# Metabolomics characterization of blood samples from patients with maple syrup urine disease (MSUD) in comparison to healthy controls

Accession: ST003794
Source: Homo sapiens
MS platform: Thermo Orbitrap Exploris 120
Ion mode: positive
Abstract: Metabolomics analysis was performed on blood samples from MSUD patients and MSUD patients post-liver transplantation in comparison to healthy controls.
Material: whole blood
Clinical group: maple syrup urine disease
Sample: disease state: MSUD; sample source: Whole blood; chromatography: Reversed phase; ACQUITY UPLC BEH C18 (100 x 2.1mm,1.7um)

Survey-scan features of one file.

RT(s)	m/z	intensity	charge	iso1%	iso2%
104	109.1014	2.6e5	-	-	-
104	265.1437	2.4e5	-	-	-
104	139.1118	2.4e5	-	-	-
104	163.1329	2.1e5	-	-	-
104	229.1433	2.1e5	-	-	-
104	332.1704	2.1e5	-	-	-
104	276.1805	2.0e5	-	-	-
104	528.2368	1.5e5	-	-	-
104	357.1908	1.4e5	-	-	-
104	137.0459	1.4e5	-	-	-
104	111.0807	1.4e5	-	-	-
104	616.2900	1.4e5	-	-	-
104	328.1755	1.3e5	-	-	-
104	302.1962	5.4e5	-	-	-
104	331.1288	2.6e5	-	-	-
104	604.3263	2.4e5	-	-	-
104	290.1961	2.1e5	-	-	-
104	933.0005	2.0e5	-	-	-
104	341.1959	2.0e5	-	-	-
104	308.2071	2.0e5	-	-	-
104	225.1486	1.9e5	-	-	-
104	295.1529	1.9e5	-	-	-
104	235.1329	1.9e5	-	-	-
104	291.1954	1.4e5	-	-	-
104	274.2740	8.6e5	1	17	-
104	342.2638	3.9e5	-	-	-
104	514.2579	3.3e5	-	-	-
104	494.1924	2.4e5	-	-	-
104	309.1691	2.0e5	-	-	-
104	381.2269	1.9e5	-	-	-
104	270.1700	1.8e5	-	-	-
104	185.1172	1.7e5	-	-	-
104	207.1240	1.5e5	-	-	-
105	255.1128	5.4e5	-	-	-
105	181.1223	2.8e5	-	-	-
105	632.3212	2.6e5	-	-	-
105	216.1958	2.4e5	-	-	-
105	381.1888	2.3e5	-	-	-
105	383.2050	1.8e5	-	-	-
105	256.0968	1.8e5	-	-	-
